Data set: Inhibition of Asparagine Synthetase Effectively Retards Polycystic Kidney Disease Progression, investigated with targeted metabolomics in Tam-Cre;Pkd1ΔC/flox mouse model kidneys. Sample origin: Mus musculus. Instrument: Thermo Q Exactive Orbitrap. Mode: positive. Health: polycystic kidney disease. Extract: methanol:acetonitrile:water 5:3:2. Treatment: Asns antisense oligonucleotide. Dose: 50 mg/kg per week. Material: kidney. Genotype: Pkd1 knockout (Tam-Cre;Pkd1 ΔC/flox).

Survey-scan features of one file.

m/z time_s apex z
110.020 112 6.2e6 -
98.512 112 5.5e6 -
331.205 112 3.2e6 1
520.340 112 5.1e6 1
297.144 112 3.6e6 1
245.092 113 3.8e6 1
170.060 113 3.1e6 1
111.020 113 6.6e6 -
110.020 113 7.8e6 -
98.512 113 6.2e6 -
270.170 113 3.0e6 1
115.075 113 2.5e6 -
206.081 114 5.4e6 1
246.243 114 3.8e6 1
131.049 114 2.5e6 1
239.139 114 2.3e6 1
110.020 115 8.4e6 -
89.507 115 3.3e6 -
154.990 115 1.7e6 -
134.071 116 1.7e6 1
112.018 116 3.3e6 -
89.507 116 3.1e6 -
109.101 116 4.6e6 1
185.115 116 3.0e6 1
163.133 116 2.0e6 1
127.112 116 2.0e6 1
99.512 116 1.8e6 -
111.020 117 8.2e6 -
98.512 117 6.1e6 -
112.018 117 3.3e6 -
80.050 117 3.2e6 -
110.020 117 8.5e6 -
80.050 118 4.0e6 -
274.274 118 1.3e7 1
111.020 118 8.4e6 -
301.285 118 4.8e6 1
230.248 119 2.4e6 1
290.269 119 1.9e6 1
496.340 119 1.6e7 1
288.253 119 4.2e6 1
244.191 119 3.7e6 1
226.180 119 3.6e6 1
80.050 120 5.4e6 -
230.248 121 9.1e6 1
110.020 121 7.3e6 -
343.296 122 5.9e6 1
370.295 122 1.9e6 1
701.559 122 1.8e6 -
760.585 123 4.2e6 -
786.601 123 4.1e6 1
734.570 123 3.9e6 1
522.356 123 3.3e6 1
793.594 123 2.6e6 1
331.248 123 3.6e6 1
246.152 123 1.8e6 1
80.050 123 6.9e6 -
396.311 124 3.2e6 1
524.371 124 4.1e7 1
85.076 124 2.3e6 -
496.340 124 1.0e8 1
518.322 124 3.4e6 1
296.146 124 1.7e6 2
300.290 125 5.5e6 1
422.327 125 1.8e6 1
482.324 125 3.8e6 1
80.050 126 8.0e6 -
372.311 126 7.7e6 1
228.196 126 5.1e6 1
98.512 126 2.9e6 -
387.180 126 2.3e6 1
163.112 127 3.7e6 1
304.300 127 1.4e8 1
80.050 127 9.5e6 -
110.020 127 7.0e6 -
398.327 127 5.3e6 1
258.279 127 3.2e6 1
331.248 127 2.0e6 1
85.076 127 2.6e6 -
806.570 128 1.8e7 1
792.590 128 5.6e6 -
810.601 128 2.9e6 -
761.589 128 2.0e6 1
448.342 128 1.1e7 1
80.050 129 8.9e6 -
424.342 129 3.3e7 1
158.154 129 6.4e6 1
522.356 129 5.7e6 1
80.050 130 8.7e6 -
83.061 130 3.0e6 -
80.050 131 9.5e6 -
80.050 131 9.0e6 -
80.050 132 9.1e6 -
113.071 132 2.4e6 -
80.050 132 9.2e6 -
179.107 132 2.4e6 1
85.076 133 5.8e6 -
140.082 133 1.9e6 -
110.020 134 4.2e6 -
288.253 134 6.3e6 1
124.087 134 3.4e6 1
80.050 135 1.2e7 -
85.076 135 6.6e6 -
400.342 135 2.4e7 1
80.050 136 1.0e7 -
83.061 136 7.7e6 -
113.071 136 3.5e6 -
195.102 136 4.9e6 1
80.050 137 1.2e7 -
80.050 137 1.3e7 -
83.061 138 5.2e6 -
332.331 138 2.6e7 1
426.358 138 9.6e6 1
80.050 138 1.4e7 -
110.020 139 6.0e6 -
83.061 140 5.9e6 -
85.076 140 5.9e6 -
502.293 140 2.5e6 1
113.071 140 4.2e6 -
85.076 140 6.7e6 -
546.364 140 1.7e6 1
796.542 141 1.7e6 1
80.050 141 1.5e7 -
752.516 141 4.3e6 1
708.490 141 6.9e6 1
664.463 142 1.4e7 1
395.363 142 3.3e6 1
669.419 142 3.2e6 1
83.061 142 4.7e6 1
620.437 142 1.9e7 1
625.392 142 4.6e6 1
396.332 142 4.0e6 1
401.287 142 2.9e6 1
576.411 143 3.5e7 1
581.366 143 7.9e6 1
352.306 143 5.6e6 1
357.261 143 5.4e6 1
335.279 143 2.6e6 1
83.061 143 8.0e6 1
532.384 143 3.1e7 1
80.050 143 1.7e7 -
537.340 143 1.0e7 1
110.020 143 5.5e6 -
399.251 143 2.4e6 1
488.358 143 2.0e7 1
493.314 143 1.2e7 1
444.332 144 1.8e7 1
449.287 144 1.5e7 1
80.050 144 1.6e7 -
405.261 144 1.3e7 1
400.306 144 1.1e7 1
361.235 144 3.7e6 1
85.076 144 1.0e7 -
356.280 144 3.4e6 1
81.045 144 4.6e6 -
83.061 145 5.4e6 -
124.087 145 5.2e6 1
99.055 145 2.8e6 -
80.050 145 1.5e7 -
110.020 146 3.6e6 -
85.076 147 6.8e6 -
83.061 147 5.8e6 -
81.045 147 4.1e6 -
326.378 147 3.6e6 1
80.050 148 1.6e7 -
110.020 148 3.5e6 -
85.076 148 5.0e6 -
81.045 149 3.8e6 -
113.071 150 4.7e6 -
83.061 150 7.2e6 -
81.045 150 4.4e6 -
284.331 150 3.2e6 1
140.082 150 2.0e6 1
80.050 151 1.9e7 1
110.020 151 3.4e6 -
80.050 151 1.3e7 -
81.045 152 3.5e6 -
113.071 152 3.1e6 -
110.020 153 3.4e6 -
85.076 153 5.5e6 -
81.045 154 4.0e6 -
124.087 154 4.0e6 -
99.055 154 2.0e6 -
83.061 154 7.0e6 -
80.050 154 1.6e7 -
80.050 155 2.0e7 -
110.020 156 3.1e6 -
80.050 156 1.6e7 -
556.442 157 2.1e6 1
512.416 157 3.5e6 1
428.373 157 2.4e6 1
85.076 157 8.0e6 -
83.061 157 4.6e6 -
81.045 157 3.7e6 -
468.389 157 3.6e6 1
80.050 158 1.8e7 -
424.363 158 2.7e6 1
429.319 158 2.1e6 1
80.050 159 2.1e7 -
110.020 159 3.2e6 -
83.061 159 6.4e6 -
81.045 159 4.0e6 -
338.342 159 2.4e6 1
85.076 160 6.4e6 -
83.061 160 5.2e6 -
113.071 160 3.4e6 -
110.020 160 2.6e6 -
99.055 160 2.5e6 -
81.045 161 4.0e6 -
85.076 162 4.6e6 -
124.087 163 4.5e6 -
81.045 163 4.0e6 -
113.071 163 3.8e6 -
99.055 163 2.3e6 -
80.050 163 1.7e7 -
80.050 164 1.3e7 -
526.431 166 3.2e6 1
570.458 166 1.8e6 1
80.050 167 2.1e7 -
110.020 167 3.2e6 -
482.405 167 3.1e6 1
438.379 167 3.5e6 1
443.334 167 2.9e6 1
113.071 167 3.3e6 -
394.353 167 3.3e6 1
399.308 167 2.2e6 1
124.087 167 4.2e6 -
99.055 167 2.5e6 -
80.050 168 1.9e7 -
85.076 168 6.2e6 -
113.071 168 5.8e6 -
80.050 168 2.0e7 -
81.045 169 4.2e6 -
83.061 169 5.4e6 -
80.050 171 1.9e7 -
110.020 171 2.6e6 -
85.076 171 4.9e6 -
124.087 171 4.4e6 -
113.071 171 3.9e6 -
99.055 171 2.4e6 1
85.076 171 6.8e6 -
83.061 171 5.6e6 -
81.045 171 4.2e6 -
80.050 173 2.0e7 -
80.050 174 1.5e7 -
124.087 174 4.2e6 -
85.076 175 5.3e6 1
83.061 175 5.7e6 1
81.045 175 4.1e6 -
113.071 175 3.9e6 -
99.055 175 2.2e6 -
80.050 176 1.9e7 -
124.087 177 3.7e6 -
80.050 177 2.0e7 -
110.020 177 2.6e6 -
85.076 178 6.7e6 -
81.045 178 3.9e6 -
124.087 178 4.0e6 -
85.076 179 5.4e6 -
80.050 180 1.8e7 -
80.050 180 1.7e7 -
99.055 180 2.5e6 -
80.050 181 2.1e7 -
85.076 181 5.4e6 -
83.061 181 5.4e6 -
80.050 182 1.8e7 1
80.050 183 1.9e7 -
113.071 184 2.9e6 -
81.045 184 3.6e6 -
81.045 185 4.4e6 -
124.087 185 4.1e6 -
113.071 185 3.7e6 -
99.055 185 2.6e6 -
80.050 185 1.4e7 -
83.061 185 4.9e6 -
85.076 185 4.9e6 -
828.552 186 1.9e6 -
80.050 187 1.6e7 -
85.076 187 4.5e6 -
83.061 187 3.9e6 -
124.087 188 4.0e6 -
113.071 189 3.1e6 -
85.076 189 5.8e6 -
83.061 189 5.5e6 -
81.045 189 4.5e6 -
124.087 189 3.7e6 -
80.050 190 1.5e7 -
113.071 191 5.1e6 -
124.087 191 4.5e6 -
99.055 191 2.8e6 -
140.082 191 1.8e6 1
80.050 191 1.7e7 -
83.061 192 6.1e6 -
80.050 193 1.6e7 -
113.071 193 3.6e6 -
81.045 193 5.0e6 -
85.076 194 5.3e6 -
83.061 194 4.8e6 -
124.087 194 3.9e6 -
99.055 195 3.1e6 1
124.087 195 4.0e6 -
113.071 195 3.8e6 -
80.050 195 1.5e7 -
85.076 195 4.5e6 -
85.076 196 7.7e6 -
83.061 196 5.6e6 -
81.045 196 4.9e6 -
80.050 199 1.5e7 -
83.061 200 3.3e6 -
85.076 200 5.9e6 -
83.061 200 4.8e6 -
124.087 201 3.5e6 -
113.071 201 3.5e6 -
99.055 201 2.6e6 -
83.061 202 6.0e6 -
81.045 202 4.8e6 -
85.076 202 7.5e6 -
124.087 202 3.3e6 -
80.050 203 1.8e7 -
80.050 203 1.5e7 -
124.087 204 4.6e6 -
80.050 204 1.6e7 -
124.087 205 5.5e6 -
81.045 205 5.1e6 -
113.071 205 4.0e6 -
83.061 205 5.3e6 -
80.050 206 1.5e7 -
536.166 206 3.0e6 1
80.050 207 1.5e7 -
85.076 209 6.4e6 -
124.087 209 5.2e6 1
80.050 209 1.3e7 -
83.061 209 5.3e6 -
81.045 209 4.2e6 1
99.055 209 3.8e6 1
85.076 210 6.0e6 -
81.045 210 4.7e6 -
85.076 211 5.2e6 -
113.071 211 3.2e6 -
80.050 211 1.3e7 -
80.050 212 1.4e7 -
80.050 212 1.3e7 -
99.055 212 1.8e6 -
83.061 213 5.6e6 -
81.045 213 5.5e6 -
113.071 213 4.1e6 -
99.055 213 3.1e6 -
124.087 214 5.4e6 -
81.045 214 5.4e6 -
369.352 214 1.9e6 1
83.061 214 3.8e6 -
80.050 215 1.4e7 -
81.045 216 5.0e6 -
85.076 216 4.2e6 -
113.071 216 2.3e6 -
83.061 217 4.0e6 -
85.076 217 5.3e6 -
83.061 217 5.1e6 -
99.055 217 3.0e6 -
124.087 218 5.4e6 -
81.045 218 5.1e6 -
140.082 218 2.4e6 1
80.050 218 1.4e7 -
81.045 219 5.4e6 -
81.045 220 4.7e6 -
85.076 221 7.2e6 -
83.061 221 5.6e6 -
113.071 221 4.2e6 -
99.055 221 3.5e6 -
124.087 221 3.2e6 -
85.076 222 5.8e6 1
85.076 223 6.5e6 1
81.045 223 5.7e6 -
83.061 223 5.4e6 -
124.087 223 5.3e6 -
80.050 223 1.7e7 -
81.045 223 5.7e6 -
124.087 223 5.0e6 -
83.061 224 5.0e6 -
99.055 224 3.6e6 1
85.076 224 6.4e6 -
144.982 225 2.7e6 -
85.076 226 4.2e6 -
226.951 226 2.0e6 1
74.096 226 1.8e6 -
806.570 226 1.2e7 1
247.167 226 8.8e6 1
828.552 226 4.8e6 1
102.128 226 1.9e6 -
810.601 226 1.9e6 1
782.569 226 1.7e6 1
146.980 226 4.6e6 1
112.018 226 2.9e6 -
223.988 227 8.8e6 1
91.505 227 2.2e6 -
110.020 227 7.8e7 1
89.507 227 3.7e7 -
98.512 227 3.6e7 -
132.531 227 1.2e7 -
91.505 227 9.1e6 -
156.991 227 3.6e6 -
